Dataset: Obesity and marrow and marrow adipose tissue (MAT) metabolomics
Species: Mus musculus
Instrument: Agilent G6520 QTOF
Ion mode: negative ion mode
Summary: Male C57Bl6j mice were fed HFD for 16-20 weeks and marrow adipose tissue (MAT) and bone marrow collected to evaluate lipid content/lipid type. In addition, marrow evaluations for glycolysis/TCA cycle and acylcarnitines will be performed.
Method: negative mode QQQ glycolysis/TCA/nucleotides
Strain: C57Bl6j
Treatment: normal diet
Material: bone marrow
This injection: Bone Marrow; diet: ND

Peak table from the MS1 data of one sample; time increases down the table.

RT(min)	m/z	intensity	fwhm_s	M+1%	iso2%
17.41	573.002	2.0e3	10	-	-
17.41	609.017	1.5e3	6	-	-
17.43	660.966	4.6e3	10	24	59
17.43	624.989	3.1e3	9	36	-
17.43	640.966	2.3e3	10	31	-
17.43	595.017	2.2e3	6	-	-
17.43	568.043	2.2e3	9	18	-
17.43	698.923	1.6e3	9	35	67
17.43	522.045	1.4e3	9	-	-
17.43	282.024	1.3e3	9	-	-
17.43	646.983	1.2e3	10	-	-
17.43	682.951	1.1e3	9	-	-
17.45	309.111	4.2e3	16	22	-
17.45	676.940	3.4e3	9	25	53
17.45	552.054	1.2e3	9	-	-
17.45	664.302	1.2e3	8	-	-
17.46	447.064	1.7e3	10	-	-
17.46	332.129	1.2e3	16	-	-
17.48	463.040	2.4e3	9	21	19
17.48	598.038	1.5e3	9	-	-
17.48	596.025	1.4e3	11	-	-
17.50	487.286	3.9e3	22	29	50
17.50	208.937	2.4e3	11	-	-
17.50	160.843	1.4e3	42	-	-
17.51	822.110	2.5e3	11	39	-
17.51	806.136	1.8e3	10	64	-
17.51	325.025	1.5e3	10	26	-
17.51	853.933	1.3e3	16	-	-
17.53	769.147	1.7e3	9	36	-
17.53	391.574	1.5e3	9	-	-
17.53	435.070	1.2e3	9	-	-
17.55	633.090	4.2e3	7	-	-
17.55	610.061	2.8e3	9	-	-
17.55	503.279	1.6e3	22	-	-
17.55	173.002	1.4e3	18	-	-
17.56	626.037	2.7e3	8	-	-
17.56	258.925	1.3e3	25	-	-
17.56	854.435	1.2e3	18	67	-
17.56	138.943	1.2e3	38	-	-
17.58	917.832	3.3e3	16	141	-
17.58	295.095	2.8e3	19	18	-
17.58	154.947	2.4e3	23	-	-
17.58	470.260	1.4e3	19	-	-
17.58	316.050	1.4e3	9	-	-
17.60	166.977	1.4e3	7	-	-
17.60	116.971	1.1e3	16	-	-
17.61	640.071	3.6e3	9	26	-
17.61	449.590	1.9e3	11	-	-
17.61	199.001	1.7e3	7	-	-
17.63	634.079	2.7e3	10	40	-
17.63	200.058	1.3e3	7	-	-
17.64	138.982	1.5e3	17	-	-
17.64	395.086	1.4e3	10	-	-
17.66	138.978	1.4e3	9	-	-
17.66	302.949	1.2e3	11	-	-
17.68	96.970	2.5e3	9	-	-
17.68	286.968	1.5e3	4	-	-
17.68	611.058	1.4e3	11	-	-
17.69	325.021	1.7e3	20	-	-
17.71	664.121	4.4e3	10	32	11
17.71	438.078	2.0e3	11	-	-
17.71	162.840	1.5e3	39	-	-
17.71	288.911	1.3e3	18	-	-
17.71	488.281	1.1e3	23	-	-
17.73	247.043	2.6e3	22	22	-
17.73	197.809	1.8e3	25	-	-
17.73	173.006	1.6e3	11	-	-
17.73	297.075	1.3e3	6	-	-
17.73	313.047	1.3e3	10	-	-
17.74	210.933	1.7e3	25	-	-
17.74	231.026	1.4e3	11	-	-
17.76	286.914	3.3e3	23	-	-
17.76	228.966	3.0e3	7	-	-
17.78	437.077	1.4e3	6	-	-
17.78	380.981	1.4e3	10	-	-
17.78	365.003	1.1e3	8	-	-
17.78	246.936	1.1e3	8	-	-
17.79	244.940	1.9e3	11	-	-
17.79	249.977	1.6e3	76	-	-
17.79	230.965	1.1e3	8	-	-
17.81	306.934	4.7e3	8	-	-
17.81	290.957	3.8e3	8	-	-
17.81	212.964	3.1e3	7	-	-
17.81	493.066	1.7e3	6	-	-
17.81	504.079	1.6e3	10	-	-
17.81	192.988	1.3e3	10	-	-
17.81	328.956	1.2e3	9	-	-
17.83	273.040	4.7e3	10	-	-
17.83	291.086	2.5e3	5	-	-
17.83	554.115	2.0e3	6	-	-
17.83	504.083	1.9e3	8	-	-
17.83	399.028	1.7e3	12	-	-
17.83	386.929	1.2e3	9	-	-
17.83	442.859	1.1e3	7	-	-
17.84	398.020	2.4e3	10	-	-
17.84	371.008	1.3e3	9	-	-
17.84	426.882	1.1e3	14	-	-
17.84	431.039	1.1e3	12	-	-
17.86	268.976	3.4e3	7	-	-
17.86	319.046	1.1e3	12	-	-
17.86	401.023	1.1e3	10	-	-
17.88	363.010	3.2e3	9	-	-
17.88	419.020	2.7e3	10	-	-
17.89	480.071	3.1e3	7	-	-
17.89	340.997	1.8e3	9	-	-
17.89	404.047	1.6e3	14	-	-
17.89	170.894	1.4e3	16	-	-
17.91	348.957	2.0e3	5	-	-
17.91	330.895	1.8e3	10	-	-
17.91	156.921	1.5e3	12	-	-
17.91	390.793	1.4e3	6	-	-
17.91	292.826	1.3e3	15	-	-
17.91	368.807	1.1e3	6	-	-
17.93	387.002	3.5e3	10	-	-
17.93	364.938	2.6e3	7	-	-
17.93	154.931	2.2e3	6	-	-
17.93	352.836	1.7e3	7	-	-
17.93	276.851	1.3e3	11	-	-
17.93	218.909	1.3e3	12	-	-
17.94	194.928	3.2e3	8	-	-
17.94	176.922	1.4e3	10	-	-
17.94	374.817	1.1e3	6	-	-
17.96	336.875	1.1e3	6	-	-
17.99	394.949	3.7e3	12	-	-
17.99	378.971	3.1e3	13	-	-
17.99	480.960	2.1e3	7	-	-
18.01	78.960	4.7e3	7	-	-
18.01	188.964	3.7e3	6	-	-
18.01	168.991	3.2e3	19	-	-
18.01	282.946	2.0e3	5	-	-
18.01	199.002	1.5e3	7	-	-
18.01	519.054	1.4e3	8	26	-
18.01	675.322	1.2e3	10	73	-
18.01	578.902	1.2e3	6	-	-
18.03	494.992	2.5e3	4	-	-
18.03	332.957	2.1e3	6	-	-
18.03	316.983	1.8e3	13	-	-
18.03	324.945	1.2e3	11	-	-
18.03	246.967	1.1e3	9	-	-
18.04	478.985	3.3e3	8	40	-
18.04	621.018	2.9e3	7	33	18
18.04	472.978	2.5e3	6	-	-
18.04	457.005	2.4e3	6	-	-
18.04	605.044	2.3e3	7	-	-
18.04	288.950	1.6e3	7	-	-
18.04	455.085	1.6e3	20	-	-
18.06	166.015	2.6e3	6	-	-
18.06	402.980	2.0e3	8	-	-
18.06	280.024	1.9e3	9	-	-
18.08	418.945	3.9e3	8	-	-
18.08	435.121	3.7e3	11	25	-
18.08	707.017	2.6e3	5	-	-
18.08	630.102	1.6e3	8	-	-
18.08	427.008	1.5e3	11	-	-
18.08	1019.255	1.5e3	9	52	38
18.09	304.064	4.4e3	8	-	-
18.09	418.948	3.6e3	12	-	-
18.09	434.919	2.3e3	10	-	-
18.09	509.125	1.9e3	9	39	-
18.09	722.983	1.3e3	7	-	-
18.09	436.914	1.2e3	11	-	-
18.09	744.979	1.1e3	5	-	-
18.11	668.065	3.6e3	8	-	-
18.11	402.010	1.7e3	9	-	-
18.11	470.144	1.2e3	9	-	-
18.13	708.049	2.9e3	6	-	-
18.13	692.077	2.2e3	5	-	-
18.13	236.025	2.1e3	8	-	-
18.13	373.103	1.6e3	8	-	-
18.14	684.041	3.2e3	10	-	-
18.14	782.387	1.4e3	6	73	-
18.14	803.899	1.4e3	8	-	-
18.16	681.112	2.3e3	7	32	-
18.16	492.046	1.3e3	12	-	-
18.18	211.002	3.7e3	23	-	-
18.18	108.902	1.7e3	15	-	-
18.18	174.043	1.7e3	5	-	-
18.18	606.080	1.2e3	7	-	-
18.19	344.029	4.5e3	9	-	-
18.19	397.974	3.5e3	12	-	-
18.19	400.023	2.6e3	9	-	-
18.19	667.082	2.1e3	6	-	-
18.19	441.988	1.5e3	7	-	-
18.19	453.937	1.3e3	12	-	-
18.19	455.932	1.2e3	9	-	-
18.21	360.004	4.6e3	10	-	-
18.21	382.000	3.5e3	7	-	-
18.21	683.058	2.0e3	8	-	-
18.21	417.963	1.8e3	9	-	-
18.24	232.926	4.7e3	16	-	-
18.24	286.913	3.1e3	15	-	-
18.24	208.936	2.9e3	18	-	-
18.24	330.063	2.7e3	10	-	-
18.24	707.068	2.7e3	6	-	-
18.24	405.025	1.3e3	8	-	-
18.24	160.843	1.1e3	10	-	-
18.26	691.094	2.2e3	7	-	-
18.26	337.055	1.5e3	9	-	-
18.27	477.951	1.9e3	19	-	-
18.27	457.951	1.9e3	8	-	-
18.27	479.944	1.7e3	16	-	-
18.27	337.058	1.5e3	11	-	-
18.27	720.356	1.3e3	10	-	-
18.29	719.356	3.3e3	9	92	-
18.29	441.973	2.6e3	12	-	-
18.29	466.014	1.8e3	13	-	-
18.31	1079.535	3.7e3	10	106	-
18.31	428.059	3.4e3	12	-	-
18.31	121.030	2.8e3	10	-	-
18.31	420.999	2.2e3	12	-	-
18.31	692.082	1.6e3	14	-	-
18.31	851.448	1.2e3	13	161	-
18.31	493.921	1.2e3	14	-	-
18.31	773.059	1.1e3	10	-	-
18.32	444.029	3.4e3	13	-	-
18.32	165.020	3.3e3	8	-	-
18.32	360.076	2.2e3	10	-	-
18.32	481.987	1.8e3	16	-	-
18.32	805.010	1.7e3	9	45	77
18.32	769.030	1.4e3	9	-	-
18.34	789.035	2.4e3	10	36	74
18.34	1078.133	2.2e3	7	-	-
18.34	450.036	1.9e3	14	-	-
18.34	1062.161	1.7e3	8	59	28
18.34	746.094	1.3e3	11	-	-
18.34	1100.116	1.2e3	9	65	33
18.36	516.056	4.8e3	10	18	-
18.36	134.047	2.6e3	12	-	-
18.36	709.126	1.4e3	5	39	-
18.37	753.069	2.2e3	11	32	-
18.37	426.018	1.4e3	10	-	-
18.37	457.946	1.3e3	8	-	-
18.39	1018.148	3.9e3	10	44	33
18.39	1034.120	2.1e3	9	44	36
18.39	1056.107	1.6e3	10	49	42
18.41	272.090	3.5e3	10	16	-
18.41	1002.175	1.8e3	9	54	46
18.41	338.051	1.6e3	11	-	-
18.41	1040.134	1.6e3	10	49	44
18.41	609.770	1.6e3	11	81	-
18.41	935.182	1.3e3	10	49	25
18.42	304.060	2.4e3	10	-	-
18.42	423.028	1.7e3	10	-	-
18.42	482.104	1.2e3	7	-	-
18.44	306.569	1.6e3	9	-	-
18.46	604.072	3.3e3	9	28	-
18.46	725.017	1.3e3	11	-	-
18.46	941.487	1.2e3	12	68	-
18.46	610.058	1.1e3	10	-	-
18.47	948.405	1.6e3	7	-	-
18.47	626.038	1.2e3	10	-	-
18.49	607.804	3.5e3	11	104	-
18.49	709.044	3.4e3	12	-	-
18.51	777.718	2.4e3	10	88	-
18.51	668.791	2.1e3	8	52	-
18.51	817.363	1.3e3	7	-	-
18.52	608.055	3.9e3	10	37	-
18.52	1167.078	2.0e3	10	113	-
18.52	258.924	1.4e3	19	-	-
18.52	669.292	1.2e3	6	67	-
18.54	583.036	1.5e3	9	65	-
18.54	583.288	1.5e3	11	54	-
18.56	458.186	3.0e3	12	-	-
18.56	897.778	1.3e3	13	33	-
18.56	818.397	1.2e3	6	-	-
18.56	336.900	1.1e3	26	-	-
18.56	407.282	1.1e3	62	-	-
18.57	781.351	2.6e3	11	89	-
18.57	110.899	1.4e3	28	-	-
18.59	551.774	3.3e3	9	51	-
18.59	210.932	2.0e3	28	-	-
18.59	609.266	1.3e3	9	-	-
18.59	805.330	1.1e3	10	-	-
18.59	401.989	1.1e3	8	-	-
18.61	344.029	4.8e3	9	15	-
18.61	458.182	3.0e3	8	-	-
18.61	400.022	2.8e3	7	23	-
18.61	247.043	2.6e3	33	-	-
18.61	417.961	2.2e3	8	-	-
18.61	683.055	2.1e3	7	-	-
18.61	453.937	1.9e3	8	-	-
18.61	455.931	1.2e3	10	-	-
18.61	1104.548	1.2e3	11	78	27
18.62	360.002	4.5e3	9	14	15
18.62	382.000	3.2e3	9	-	-
18.62	667.080	2.2e3	8	25	-
18.62	160.842	1.7e3	23	-	-
18.62	433.934	1.2e3	8	-	-
18.62	457.975	1.2e3	6	-	-
18.64	325.021	1.9e3	24	-	-
18.64	162.839	1.4e3	21	-	-
18.66	461.271	2.7e3	29	-	-
18.67	288.911	2.2e3	29	18	-
18.67	497.699	2.1e3	9	-	-
18.67	680.343	1.3e3	13	78	-
18.67	463.268	1.3e3	30	-	-
18.67	513.298	1.1e3	20	-	-
18.69	208.935	4.2e3	28	-	-
18.69	195.811	1.7e3	24	-	-
18.69	292.893	1.4e3	15	-	-
18.71	108.902	2.1e3	26	-	-
18.71	680.350	1.5e3	14	68	-
18.71	657.315	1.4e3	10	45	29
18.71	507.222	1.1e3	7	-	-
18.72	816.383	1.5e3	11	61	-
18.72	339.034	1.2e3	13	-	-
18.74	875.443	2.6e3	12	-	-
18.74	258.921	1.1e3	25	-	-
18.76	487.285	4.3e3	23	29	50
18.76	601.324	1.7e3	7	40	-
18.76	886.853	1.7e3	8	104	-
18.76	433.297	1.5e3	70	-	-
18.76	905.835	1.2e3	5	-	-
18.77	883.847	3.4e3	10	89	-
18.77	867.876	2.8e3	14	104	-
18.77	895.350	2.2e3	6	45	-
18.77	197.808	1.8e3	25	-	-
18.79	867.871	3.3e3	11	88	-
18.79	503.278	1.7e3	23	-	-
18.79	850.383	1.1e3	11	54	-
18.81	286.913	4.7e3	26	17	-
18.81	515.284	1.1e3	24	-	-
18.82	724.331	1.8e3	13	40	-
18.82	384.035	1.4e3	10	-	-
18.84	233.924	1.3e3	24	-	-
18.86	905.868	2.5e3	10	87	-
18.86	924.852	1.9e3	10	77	-
18.86	400.007	1.4e3	5	-	-
18.87	821.378	1.9e3	8	53	29
18.87	896.383	1.3e3	8	-	-
18.87	932.837	1.2e3	5	78	-
18.89	894.878	4.3e3	8	-	-
18.89	913.858	3.2e3	10	94	-
18.89	497.985	2.2e3	8	-	-
18.89	307.080	1.7e3	10	-	-
18.92	460.029	4.2e3	11	20	-
18.92	482.011	1.8e3	11	-	-
18.94	78.959	3.0e3	42	-	-
18.94	312.894	2.8e3	6	17	-
18.94	372.846	1.9e3	7	-	-
18.94	170.903	1.5e3	29	-	-
18.94	134.923	1.5e3	15	-	-
18.94	294.883	1.2e3	27	-	-
18.95	154.932	3.9e3	21	-	-
18.97	291.085	3.1e3	12	-	-
18.99	999.294	1.3e3	12	-	-
19.00	707.784	1.8e3	13	-	-
19.02	991.101	3.4e3	13	-	-
19.02	707.926	2.6e3	12	-	-
19.02	708.070	2.2e3	13	-	-
19.02	708.349	1.5e3	8	-	-
19.02	708.214	1.4e3	13	-	-
19.02	292.870	1.2e3	24	-	-
19.02	999.088	1.2e3	19	-	-
19.02	578.748	1.1e3	16	56	-
19.02	998.892	1.1e3	14	73	-
19.04	825.750	2.3e3	13	-	-
19.05	488.795	2.2e3	31	-	-
19.05	606.079	1.7e3	9	-	-
19.07	472.821	2.4e3	35	-	-
19.07	323.030	1.8e3	6	-	-
19.07	578.238	1.7e3	15	61	-
19.07	999.491	1.2e3	15	-	-
19.07	608.755	1.1e3	18	-	-
19.09	168.990	1.9e3	36	-	-
19.09	134.926	1.5e3	24	-	-
19.09	323.033	1.1e3	7	-	-
19.12	368.837	2.6e3	36	-	-
19.12	291.032	1.5e3	38	-	-
19.12	492.794	1.4e3	39	-	-
19.12	708.063	1.3e3	6	-	-
19.12	178.972	1.1e3	23	-	-
19.14	291.082	1.8e3	14	-	-
19.14	118.952	1.3e3	47	-	-
19.15	586.772	3.0e3	34	-	-
19.19	470.812	1.2e3	38	-	-
19.19	602.748	1.2e3	28	-	-
19.20	156.930	1.8e3	24	-	-
19.22	466.814	4.5e3	35	-	-
19.24	588.746	1.7e3	33	-	-
19.24	255.914	1.1e3	28	-	-
19.25	372.841	2.0e3	34	-	-
19.27	594.744	1.1e3	28	-	-
19.29	356.860	2.4e3	39	-	-
19.29	374.847	2.4e3	27	-	-
19.29	156.935	2.2e3	23	-	-
19.30	214.893	4.5e3	39	-	-
19.30	279.234	1.3e3	43	-	-
19.30	294.886	1.2e3	8	-	-
19.32	434.864	3.6e3	34	-	-
19.34	570.799	2.9e3	37	-	-
19.34	454.830	2.2e3	27	-	-
19.34	564.789	1.7e3	34	-	-
19.34	316.879	1.4e3	29	-	-
19.34	318.877	1.2e3	33	-	-
19.35	175.947	1.2e3	26	-	-
19.37	312.884	2.5e3	33	-	-
19.37	708.701	1.4e3	16	-	-
19.39	394.848	2.3e3	30	-	-
19.40	332.881	1.5e3	33	-	-
